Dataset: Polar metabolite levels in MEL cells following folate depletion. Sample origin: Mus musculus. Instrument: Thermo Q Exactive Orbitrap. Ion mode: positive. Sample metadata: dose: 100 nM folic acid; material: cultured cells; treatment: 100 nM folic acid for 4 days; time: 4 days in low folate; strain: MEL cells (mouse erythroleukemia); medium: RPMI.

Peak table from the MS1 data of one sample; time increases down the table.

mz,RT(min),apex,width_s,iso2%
948.710,11.03,8.1e4,11,-
419.106,11.03,7.7e4,37,-
790.001,11.03,7.6e4,9,-
438.379,11.03,7.3e4,95,-
227.115,11.03,7.1e4,11,-
428.106,11.03,6.7e4,11,-
761.586,11.03,6.3e4,14,-
380.111,11.03,5.8e4,11,-
276.155,11.05,2.0e5,13,-
450.004,11.05,6.6e4,17,-
338.341,11.07,7.2e5,162,-
508.041,11.07,4.4e5,14,-
139.018,11.07,3.1e5,23,-
525.030,11.07,2.6e5,13,-
346.124,11.07,1.8e5,15,-
304.161,11.07,1.7e5,13,-
291.047,11.07,1.6e5,16,-
643.926,11.07,1.5e5,14,-
177.958,11.07,1.5e5,30,-
601.952,11.07,1.3e5,14,-
229.199,11.07,1.2e5,189,-
255.026,11.07,8.9e4,11,-
649.930,11.07,8.3e4,14,-
508.064,11.07,8.2e4,14,-
127.000,11.07,8.1e4,14,-
491.032,11.07,8.0e4,16,-
350.059,11.07,7.5e4,9,-
336.105,11.07,7.4e4,18,-
184.082,11.07,7.4e4,9,-
706.002,11.07,7.1e4,14,-
370.098,11.07,6.9e4,14,-
366.037,11.07,6.9e4,10,-
482.405,11.07,6.2e4,92,-
228.123,11.07,5.7e4,35,-
287.047,11.07,5.7e4,10,-
508.311,11.09,7.2e4,11,-
205.082,11.11,6.5e5,14,-
97.991,11.11,6.3e5,21,-
794.058,11.11,3.0e5,14,-
816.027,11.11,2.6e5,11,-
186.016,11.11,2.6e5,16,-
560.924,11.11,2.5e5,14,-
553.060,11.11,2.5e5,16,-
82.014,11.11,2.4e5,18,-
309.045,11.11,2.4e5,17,-
567.931,11.11,1.8e5,14,-
200.164,11.11,1.8e5,246,-
347.167,11.11,1.6e5,7,-
164.067,11.11,1.5e5,23,-
649.971,11.11,1.3e5,11,-
533.999,11.11,9.8e4,16,-
592.967,11.11,9.4e4,9,-
269.053,11.11,8.5e4,8,-
241.059,11.11,8.2e4,83,-
313.143,11.11,8.1e4,168,-
450.019,11.11,7.9e4,30,-
410.025,11.11,7.8e4,9,-
419.036,11.11,7.6e4,18,-
140.996,11.11,7.4e4,14,-
611.976,11.11,7.1e4,18,-
337.171,11.11,6.7e4,11,-
359.084,11.11,6.6e4,9,-
463.097,11.11,6.4e4,9,-
507.701,11.11,6.3e4,9,-
433.331,11.13,1.1e5,287,-
423.117,11.15,2.4e5,11,-
97.029,11.15,1.9e5,14,-
912.006,11.15,1.8e5,11,-
567.969,11.15,1.6e5,21,-
286.002,11.15,1.2e5,10,-
97.027,11.15,9.5e4,21,-
126.055,11.15,6.6e4,184,-
166.046,11.15,6.6e4,9,-
344.085,11.15,5.6e4,11,-
286.079,11.18,1.7e5,14,-
605.010,11.18,9.5e4,11,-
261.108,11.18,7.1e4,11,-
176.038,11.18,7.0e4,9,-
441.110,11.20,1.7e5,13,-
567.062,11.22,3.1e5,14,-
178.950,11.22,2.6e5,14,-
328.019,11.22,2.5e5,12,-
737.993,11.22,1.8e5,14,-
373.988,11.22,8.1e4,14,-
246.133,11.22,6.6e4,146,-
366.096,11.22,5.7e4,12,-
426.991,11.24,8.9e4,15,-
589.045,11.26,4.5e5,14,-
194.085,11.26,3.1e5,167,-
247.093,11.26,1.8e5,28,-
428.107,11.26,1.4e5,10,-
319.160,11.26,1.0e5,12,-
274.014,11.26,8.9e4,16,-
254.175,11.26,6.8e4,39,-
332.974,11.26,6.5e4,10,-
358.233,11.26,6.0e4,95,-
538.083,11.26,5.8e4,12,-
288.253,11.26,5.7e4,46,-
319.113,11.28,3.1e5,15,-
364.171,11.28,1.9e5,14,-
372.544,11.30,3.5e5,15,-
303.047,11.30,2.4e5,16,-
226.055,11.30,1.2e5,19,-
253.103,11.30,1.1e5,16,-
198.112,11.30,7.5e4,187,-
269.211,11.30,6.7e4,66,-
173.056,11.30,6.6e4,14,-
212.084,11.30,6.2e4,9,-
344.108,11.30,5.5e4,18,-
364.065,11.32,1.4e5,13,-
350.155,11.34,2.8e5,12,-
305.097,11.34,2.2e5,13,-
131.118,11.34,7.1e4,114,-
321.057,11.34,6.0e4,12,-
437.133,11.36,8.9e4,24,-
252.993,11.36,6.3e4,16,-
284.196,11.38,5.8e5,108,-
237.108,11.38,2.4e5,37,-
320.074,11.38,2.3e5,12,-
257.153,11.38,1.6e5,23,-
134.045,11.38,8.8e4,19,-
228.232,11.38,8.0e4,196,-
164.128,11.38,7.9e4,49,-
316.284,11.38,6.5e4,136,-
647.458,11.38,5.7e4,14,-
167.081,11.38,5.6e4,33,-
207.005,11.41,6.3e5,14,-
177.051,11.41,2.3e5,12,-
333.058,11.41,1.8e5,20,-
98.984,11.41,1.8e5,16,-
306.094,11.41,1.6e5,12,-
289.114,11.41,1.5e5,16,-
175.144,11.41,1.3e5,16,-
298.992,11.41,9.5e4,12,-
790.001,11.41,8.8e4,9,-
284.053,11.41,8.4e4,12,-
260.053,11.41,8.0e4,12,-
203.183,11.41,6.2e4,30,-
521.067,11.43,1.7e5,8,-
430.098,11.43,1.1e5,12,-
453.084,11.43,7.7e4,12,-
543.049,11.43,7.6e4,9,-
324.033,11.43,5.3e4,9,-
140.995,11.45,2.2e5,16,-
449.077,11.45,1.9e5,10,-
243.072,11.45,1.1e5,14,-
305.000,11.45,9.0e4,13,-
222.108,11.45,8.4e4,12,-
199.032,11.45,8.3e4,9,-
148.097,11.45,7.0e4,225,-
230.139,11.45,6.7e4,187,-
391.182,11.45,5.9e4,14,-
339.014,11.45,5.7e4,9,-
362.119,11.47,4.3e5,10,-
484.276,11.49,7.2e5,16,-
277.103,11.49,5.6e5,11,-
334.035,11.49,3.8e5,13,-
397.096,11.49,1.5e5,12,-
204.027,11.49,1.3e5,14,-
208.982,11.49,1.3e5,14,-
289.248,11.49,9.9e4,110,-
286.117,11.49,8.8e4,41,-
471.084,11.49,7.8e4,15,-
114.055,11.49,5.3e4,137,-
351.068,11.53,1.6e5,17,-
206.152,11.53,1.4e5,23,-
206.113,11.53,1.0e5,40,-
485.280,11.55,1.7e5,16,-
470.080,11.57,5.7e5,14,-
404.025,11.57,4.1e5,13,-
336.140,11.57,2.5e5,9,-
291.082,11.57,2.4e5,12,-
262.139,11.57,1.7e5,9,-
324.216,11.57,1.1e5,144,-
285.069,11.57,5.6e4,9,-
405.173,11.57,5.3e4,12,-
263.087,11.59,4.2e5,10,-
330.073,11.59,1.4e5,40,-
313.064,11.59,7.4e4,9,-
204.147,11.61,5.8e4,19,-
290.146,11.63,4.6e5,13,-
188.176,11.65,8.2e4,58,-
142.948,11.65,8.1e4,33,-
170.117,11.69,5.5e4,176,-
128.953,11.69,5.5e4,28,-
645.131,11.69,5.4e4,12,-
433.113,11.73,1.6e5,13,-
112.050,11.73,8.1e4,12,-
511.947,11.76,1.8e5,13,15
530.993,11.78,1.0e5,12,15
340.080,11.78,9.9e4,21,-
112.051,11.80,1.5e5,12,-
290.098,11.80,1.4e5,15,-
520.100,11.80,8.2e4,12,-
505.943,11.80,7.6e4,11,-
506.993,11.82,2.0e5,13,-
344.108,11.84,2.6e5,13,-
388.030,11.84,2.3e5,16,-
746.098,11.84,1.8e5,21,-
371.265,11.84,1.7e5,23,-
507.977,11.84,9.3e4,13,18
745.201,11.84,6.2e4,12,-
308.065,11.86,6.7e4,14,-
407.086,11.88,5.7e5,12,3
168.990,11.88,2.3e5,12,-
150.979,11.88,9.3e4,12,-
89.107,11.88,9.1e4,47,-
245.233,11.88,8.6e4,14,-
186.136,11.88,7.7e4,16,-
787.011,11.88,6.8e4,9,-
308.082,11.90,1.8e5,14,-
619.166,11.92,3.6e5,14,-
454.097,11.92,3.4e5,12,-
308.584,11.92,2.9e5,12,-
180.087,11.92,2.1e5,101,-
651.110,11.92,1.6e5,14,-
238.038,11.92,1.6e5,14,-
234.077,11.92,1.6e5,19,-
638.145,11.92,1.3e5,12,-
657.123,11.92,1.1e5,14,-
669.078,11.92,6.4e4,16,-
158.173,11.92,6.2e4,30,-
129.139,11.92,5.7e4,26,-
238.180,11.92,5.5e4,176,-
259.092,11.94,1.5e5,11,-
484.117,11.94,1.2e5,14,-
162.076,11.96,1.9e5,135,-
250.051,11.96,7.5e4,16,-
298.187,11.98,6.3e4,15,-
590.089,12.00,6.1e5,14,-
157.170,12.00,5.8e5,93,-
375.223,12.00,1.2e5,16,-
487.950,12.00,1.0e5,10,-
556.137,12.00,6.7e4,9,-
172.097,12.00,5.5e4,172,-
263.087,12.08,7.8e5,15,-
383.399,12.08,7.6e5,105,-
259.021,12.08,2.2e5,13,-
465.981,12.08,1.5e5,13,-
245.076,12.08,1.5e5,16,-
277.031,12.08,1.3e5,13,-
253.103,12.08,7.7e4,22,-
380.076,12.08,6.2e4,9,-
520.972,12.09,4.8e5,14,-
243.026,12.11,3.8e5,16,-
188.115,12.11,9.7e4,16,-
604.922,12.11,9.6e4,19,-
544.902,12.11,6.2e4,12,-
152.057,12.11,5.4e4,21,-
499.003,12.13,7.1e5,13,3
563.949,12.15,5.1e5,14,-
422.036,12.15,4.6e5,15,-
528.926,12.15,3.8e5,14,14
225.016,12.15,2.7e5,14,-
384.403,12.15,2.1e5,61,-
97.029,12.15,1.6e5,16,-
97.027,12.15,1.4e5,16,-
564.997,12.15,1.3e5,14,-
125.038,12.15,9.5e4,68,-
541.982,12.15,9.3e4,13,-
540.933,12.15,9.1e4,13,-
530.034,12.15,8.8e4,15,-
569.954,12.15,8.8e4,16,-
522.969,12.15,8.3e4,14,-
968.942,12.15,7.5e4,12,-
237.196,12.15,7.2e4,193,-
212.084,12.15,6.5e4,30,-
207.005,12.15,6.4e4,12,-
98.984,12.15,6.3e4,16,-
405.009,12.17,2.3e5,14,-
522.922,12.17,1.6e5,14,-
340.019,12.17,1.1e5,33,-
228.196,12.19,7.1e5,328,-
276.195,12.19,5.2e5,369,-
239.139,12.19,4.7e5,335,-
362.985,12.19,3.3e5,15,-
824.971,12.19,2.2e5,14,-
846.940,12.19,2.2e5,14,-
416.986,12.19,2.0e5,17,-
226.180,12.19,1.9e5,224,-
358.029,12.19,1.3e5,17,-
127.039,12.19,1.1e5,16,-
403.998,12.19,1.0e5,14,-
144.065,12.19,9.6e4,185,-
285.199,12.19,8.7e4,49,-
990.914,12.19,8.4e4,12,-
479.981,12.19,8.3e4,19,-
325.043,12.19,8.2e4,16,-
124.041,12.19,7.8e4,14,-
680.998,12.19,6.5e4,9,-
389.975,12.19,5.4e4,9,-
417.970,12.21,4.1e5,14,24
439.939,12.21,1.7e5,13,18
456.966,12.21,8.7e4,14,-
434.996,12.21,7.8e4,10,-
400.970,12.21,6.3e4,17,-
266.966,12.21,5.4e4,22,-
621.938,12.23,1.3e5,14,-
176.995,12.23,8.3e4,16,-
274.040,12.27,4.3e5,13,14
292.982,12.27,3.3e5,14,-
698.971,12.27,3.0e5,12,-
272.007,12.27,2.4e5,13,-
244.190,12.27,2.0e5,366,-
278.012,12.27,1.5e5,15,-
360.068,12.27,1.3e5,10,-
193.034,12.27,1.3e5,12,-
139.003,12.27,8.3e4,12,-
314.964,12.27,7.7e4,15,-
202.997,12.27,7.2e4,14,-
240.142,12.27,7.1e4,192,-
218.974,12.27,6.9e4,9,-
365.049,12.27,6.5e4,12,-
554.999,12.27,6.4e4,9,-
356.243,12.27,6.2e4,65,-
312.971,12.29,9.5e4,8,-
313.034,12.29,9.2e4,13,-
353.997,12.29,5.8e4,9,-
128.107,12.31,3.6e5,536,-
230.990,12.31,1.3e5,14,-
372.238,12.31,1.3e5,104,-
407.030,12.31,1.3e5,9,-
186.149,12.31,9.7e4,371,-
175.024,12.31,7.7e4,12,-
158.118,12.31,6.0e4,190,-
147.029,12.31,5.5e4,14,-
172.133,12.35,3.3e5,516,-
364.203,12.35,1.7e5,17,-
155.107,12.35,6.5e4,163,-
371.013,12.38,4.0e5,15,-
697.987,12.38,7.0e4,14,-
353.003,12.40,3.8e5,15,-
200.128,12.42,5.4e4,158,-
464.081,12.44,5.9e4,13,-
606.084,12.46,5.5e5,16,-
522.988,12.46,4.5e5,13,7
404.025,12.46,2.9e5,18,-
546.987,12.46,2.4e5,14,-
527.942,12.46,2.3e5,14,19
521.938,12.46,2.0e5,12,-
744.952,12.46,7.2e4,28,-
543.919,12.46,7.0e4,16,-
562.965,12.46,6.4e4,12,-
112.051,12.50,1.5e5,19,-
214.647,12.50,1.3e5,23,-
324.059,12.50,5.7e4,18,-
185.128,12.54,1.8e5,30,-
232.092,12.54,6.4e4,68,-
744.589,12.58,1.1e5,19,-
158.173,12.58,5.7e4,49,-
369.249,12.62,6.8e5,22,2
744.771,12.62,1.3e5,26,-
744.498,12.62,1.1e5,16,-
744.862,12.62,8.7e4,16,-
83.060,12.62,5.4e4,142,-
116.071,12.66,6.9e5,19,-
133.097,12.66,5.1e5,14,-
202.647,12.66,2.7e5,23,-
115.087,12.66,1.7e5,14,-
744.680,12.66,1.1e5,23,-
358.253,12.70,2.3e5,25,-
404.286,12.70,1.1e5,22,-
236.998,12.70,8.1e4,40,-
424.102,12.70,7.1e4,13,-
97.028,12.74,6.9e4,32,-
412.928,12.74,5.9e4,18,-
390.959,12.78,6.8e5,22,3
179.128,12.78,3.5e5,26,-
453.955,12.78,2.4e5,21,15
407.985,12.78,2.0e5,18,-
412.941,12.78,1.3e5,20,-
247.166,12.78,8.7e4,238,-
274.971,12.78,8.3e4,21,-
230.042,12.78,6.2e4,28,-
213.016,12.81,5.6e4,35,-
189.135,12.85,1.9e5,19,-
330.073,12.85,8.1e4,32,-
145.105,12.85,8.0e4,19,-
129.139,12.85,6.6e4,24,-
988.585,12.89,9.7e4,16,-
988.821,12.89,6.4e4,16,-
124.041,12.89,5.6e4,24,-
340.063,12.93,3.6e5,17,8
243.157,12.93,2.9e5,24,-
328.057,12.93,1.9e5,11,-
234.077,12.93,8.3e4,110,-
308.072,12.93,6.6e4,15,-
988.527,12.97,8.4e4,16,-
988.645,12.97,7.5e4,12,-
526.997,13.01,2.0e5,14,-
548.967,13.01,2.0e5,15,13
307.079,13.01,1.5e5,14,-
857.569,13.07,5.6e4,7,-
372.035,13.08,1.2e5,12,-
603.024,13.10,8.0e4,13,-
988.643,13.10,7.2e4,9,-
586.993,13.12,4.4e5,16,15
598.068,13.12,3.6e5,14,-
561.944,13.12,2.7e5,16,-
152.057,13.12,1.2e5,20,-
